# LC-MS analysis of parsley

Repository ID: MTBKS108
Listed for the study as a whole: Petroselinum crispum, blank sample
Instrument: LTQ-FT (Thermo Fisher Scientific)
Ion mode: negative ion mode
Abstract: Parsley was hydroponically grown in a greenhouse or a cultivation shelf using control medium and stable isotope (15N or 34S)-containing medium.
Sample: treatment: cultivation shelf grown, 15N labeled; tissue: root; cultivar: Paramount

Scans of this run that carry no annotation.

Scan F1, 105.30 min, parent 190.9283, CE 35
146.8368 (999)

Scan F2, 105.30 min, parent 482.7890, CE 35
190.9553 (85), 292.8576 (53), 336.0811 (71), 336.9604 (999), 394.4849 (57), 408.8434 (150), 409.6784 (65), 410.9435 (99), 437.9078 (82), 438.8638 (130), 440.9096 (41), 445.9211 (75), 456.7643 (66), 459.7242 (77), 460.7563 (135), 464.7876 (59), 469.3997 (59), 473.4679 (122)

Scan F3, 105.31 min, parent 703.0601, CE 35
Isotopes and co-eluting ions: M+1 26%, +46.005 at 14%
485.9609 (57), 613.7484 (232), 617.1539 (352), 618.1647 (999), 632.6680 (58), 636.1738 (43), 638.7299 (89), 657.7402 (110), 658.7250 (135), 659.7881 (301), 668.6492 (81), 681.5672 (56), 685.6947 (48), 688.3663 (49)

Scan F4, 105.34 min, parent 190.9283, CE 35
146.8573 (999)

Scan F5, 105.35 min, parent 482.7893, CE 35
191.0160 (151), 336.8963 (999), 390.8018 (59), 408.8278 (87), 419.1648 (46), 437.0809 (117), 437.9555 (182), 438.8466 (283), 439.8026 (55), 446.2503 (62), 455.7931 (75), 460.2757 (145), 461.6818 (60), 464.2734 (86), 465.1283 (47)

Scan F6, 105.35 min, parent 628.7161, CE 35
336.7904 (195), 401.0168 (51), 439.0082 (50), 482.7247 (999), 500.5903 (55), 506.3917 (46), 509.9075 (48), 526.0764 (68), 529.0928 (87), 537.7867 (64), 540.2072 (56), 554.5630 (156), 555.8365 (76), 562.3156 (45), 566.3630 (185), 567.4910 (61), 571.6263 (87), 573.4095 (58), 582.0684 (132), 582.9582 (190), 584.6569 (352), 586.0038 (47), 592.8560 (42), 597.5374 (150), 601.4504 (139), 605.1954 (133), 606.1463 (200), 610.9590 (243)

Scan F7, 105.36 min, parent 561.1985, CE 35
323.1518 (160), 416.0870 (94), 468.7069 (135), 470.8298 (110), 471.5334 (95), 484.8034 (109), 486.7574 (291), 490.0483 (105), 490.8008 (97), 493.3592 (118), 501.2943 (153), 503.4680 (144), 512.1312 (158), 515.7886 (264), 516.8250 (832), 517.5939 (999), 518.6645 (123), 529.3585 (95), 531.4066 (107), 532.9163 (95), 533.6560 (110), 534.7090 (166), 538.0103 (237), 539.8558 (135), 542.8020 (113), 543.8072 (187), 545.9868 (294), 552.0457 (114)

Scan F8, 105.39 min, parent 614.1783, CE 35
298.1362 (99), 414.9172 (73), 468.1898 (69), 511.4424 (90), 523.7219 (324), 524.8726 (267), 526.8386 (191), 538.1873 (91), 539.6417 (119), 541.0328 (163), 549.6508 (198), 553.2740 (104), 556.2426 (193), 567.6769 (196), 568.7146 (328), 569.8377 (999), 570.7227 (332), 571.5091 (99), 584.8553 (129), 585.6662 (140), 586.9403 (132), 587.5912 (116), 590.3417 (136), 592.4277 (125), 595.5065 (157), 596.7136 (166), 600.3488 (73), 601.4615 (102)

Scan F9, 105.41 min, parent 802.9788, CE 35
537.0959 (71), 599.0032 (40), 656.7972 (164), 670.9428 (181), 712.7431 (440), 713.6941 (66), 716.1469 (69), 717.0926 (465), 737.8118 (156), 743.8788 (83), 750.9913 (61), 754.5869 (46), 756.9053 (999), 757.7191 (94), 758.7293 (314), 759.5143 (127), 766.7398 (40), 774.7195 (58), 779.7521 (136), 780.4730 (117), 782.8361 (62), 784.4375 (87)

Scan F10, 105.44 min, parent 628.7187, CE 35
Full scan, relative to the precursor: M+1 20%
336.2076 (144), 336.8088 (385), 481.0547 (129), 482.6888 (999), 521.9017 (222), 536.5355 (185), 547.3034 (297), 548.0386 (290), 554.6263 (187), 563.0280 (124), 565.8312 (157), 567.1994 (252), 568.9590 (123), 574.3588 (185), 582.1649 (928), 584.9933 (191), 586.7325 (201), 593.3786 (407), 597.2219 (264), 599.3788 (144), 601.7938 (150), 605.3705 (699), 606.1800 (334), 607.2686 (132), 607.9587 (165), 610.7113 (397), 613.9067 (216), 614.9821 (122)

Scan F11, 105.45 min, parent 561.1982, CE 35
293.1441 (98), 397.0258 (107), 414.9375 (126), 470.9790 (430), 473.2974 (110), 474.1180 (87), 486.7592 (460), 489.1636 (332), 489.9003 (101), 491.6962 (81), 499.1615 (127), 504.1343 (173), 507.7233 (197), 512.8455 (104), 514.7697 (134), 516.8419 (999), 517.7729 (992), 524.9901 (225), 525.9012 (83), 531.4775 (195), 532.3631 (233), 533.4507 (153), 538.4885 (260), 539.1305 (259), 540.8649 (85), 542.9836 (280), 545.9438 (127), 547.9799 (92)

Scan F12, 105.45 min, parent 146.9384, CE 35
102.8850 (999)

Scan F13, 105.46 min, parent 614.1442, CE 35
460.7303 (69), 466.8711 (264), 486.7498 (100), 490.5258 (54), 503.9958 (147), 523.7999 (359), 524.8138 (109), 525.6864 (54), 530.7759 (198), 540.0910 (83), 543.1619 (91), 544.2751 (493), 550.0600 (260), 552.0441 (305), 560.2036 (95), 569.2772 (382), 569.8923 (999), 570.7614 (612), 572.7176 (150), 573.4983 (561), 578.7240 (268), 582.6512 (119), 583.4841 (265), 584.7264 (137), 591.4346 (485), 593.7065 (140), 595.7200 (308), 605.3015 (88)

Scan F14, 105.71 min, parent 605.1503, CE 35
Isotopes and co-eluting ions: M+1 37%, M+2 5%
269.1053 (999), 311.1688 (56), 443.3586 (47), 473.2932 (403), 545.2773 (393), 547.0712 (103), 560.1743 (85), 560.8676 (69), 563.2825 (710), 587.2916 (44)

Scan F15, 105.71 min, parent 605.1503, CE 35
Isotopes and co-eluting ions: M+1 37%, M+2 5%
269.1214 (999), 270.1911 (322), 443.4328 (85), 473.2621 (332), 474.1588 (70), 516.6752 (41), 544.3041 (45), 545.3201 (167), 546.3030 (130), 561.6951 (117), 562.6096 (95), 563.2712 (416), 564.4158 (303), 582.6062 (45), 583.5833 (44), 588.0872 (88), 596.3929 (61), 596.9995 (50)

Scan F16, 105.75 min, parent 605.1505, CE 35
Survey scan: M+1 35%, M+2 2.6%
269.1180 (999), 311.1398 (50), 473.1990 (292), 545.3300 (344), 559.9622 (46), 561.6815 (54), 563.3489 (638)

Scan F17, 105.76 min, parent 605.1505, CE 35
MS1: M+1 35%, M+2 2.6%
269.1371 (999), 270.1577 (223), 473.2250 (232), 473.9847 (206), 485.1086 (50), 531.7946 (79), 545.3864 (279), 546.2114 (237), 554.9596 (41), 560.6928 (58), 561.7142 (79), 562.7375 (111), 563.3608 (418), 564.3423 (357), 583.7581 (48), 584.9673 (81), 590.5765 (49), 591.8058 (44)

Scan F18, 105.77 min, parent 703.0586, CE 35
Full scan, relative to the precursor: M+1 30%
507.5205 (66), 522.7679 (58), 527.1942 (139), 589.0085 (268), 613.8519 (152), 615.6068 (272), 616.5566 (589), 617.2318 (999), 630.9008 (100), 634.9561 (215), 636.0319 (331), 636.6386 (135), 637.3052 (69), 638.2763 (281), 642.7944 (250), 656.5767 (110), 657.9063 (139), 658.9689 (331), 667.3691 (474), 671.7095 (283), 674.6608 (149), 677.4464 (158), 678.8265 (132), 679.5638 (244), 680.4631 (295), 684.8547 (474), 685.4709 (89), 688.6514 (136)

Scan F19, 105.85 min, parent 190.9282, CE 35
146.9433 (999)

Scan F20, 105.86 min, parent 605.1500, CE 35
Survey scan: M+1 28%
269.1646 (999), 270.1272 (122), 311.0931 (77), 443.1410 (43), 473.3450 (459), 545.1569 (309), 546.2810 (99), 554.5721 (68), 559.8337 (84), 562.0865 (148), 563.2353 (541), 564.2131 (196), 567.6473 (48)

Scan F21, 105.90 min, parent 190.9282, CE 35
146.8361 (999)

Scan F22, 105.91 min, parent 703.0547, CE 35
463.8575 (113), 604.7487 (60), 613.9721 (216), 617.1104 (999), 628.9030 (192), 635.3882 (100), 640.9045 (122), 644.9043 (50), 652.6561 (42), 659.2612 (303), 667.3951 (178), 672.9803 (265), 674.4952 (76), 676.6429 (70), 679.4292 (140), 680.5901 (133), 682.6483 (48), 685.3123 (90), 688.6926 (91)

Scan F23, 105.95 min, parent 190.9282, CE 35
146.8568 (999)

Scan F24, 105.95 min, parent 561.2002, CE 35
268.9719 (59), 392.8812 (165), 445.9808 (48), 457.4579 (43), 470.7512 (522), 472.7006 (87), 486.8088 (220), 488.0210 (114), 490.0253 (154), 502.7652 (87), 503.3757 (241), 508.0529 (380), 516.6989 (999), 517.4909 (305), 519.5583 (63), 523.4692 (90), 529.6926 (237), 531.1255 (70), 532.6285 (344), 534.7553 (227), 538.6696 (256), 539.3439 (300), 543.1614 (350), 543.8648 (149), 551.9067 (715)

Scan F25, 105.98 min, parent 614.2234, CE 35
480.9107 (58), 511.4270 (62), 523.8504 (54), 543.1358 (83), 547.3174 (183), 552.2364 (134), 559.9507 (67), 563.5739 (73), 564.4332 (70), 568.7182 (451), 569.6597 (362), 576.6393 (160), 578.3368 (61), 586.8007 (49), 591.1550 (999), 592.3546 (599)

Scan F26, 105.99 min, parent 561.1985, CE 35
262.9647 (98), 366.2125 (79), 455.8212 (80), 473.6904 (49), 476.8554 (46), 486.9145 (52), 490.9177 (114), 496.2603 (257), 501.6098 (49), 503.0692 (67), 513.0807 (88), 514.8847 (254), 515.7731 (260), 516.7918 (232), 517.7892 (122), 523.6927 (56), 524.3932 (280), 525.3328 (999), 529.4760 (191), 530.7983 (340), 532.8774 (187), 534.1365 (637), 538.4387 (99), 543.4222 (251), 551.8851 (276), 552.8483 (299)

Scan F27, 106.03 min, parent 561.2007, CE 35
486.7020 (454), 488.9765 (591), 489.8776 (356), 494.4818 (226), 502.7065 (170), 506.3685 (838), 516.9240 (999), 534.2010 (106), 539.3812 (113), 543.6564 (283)
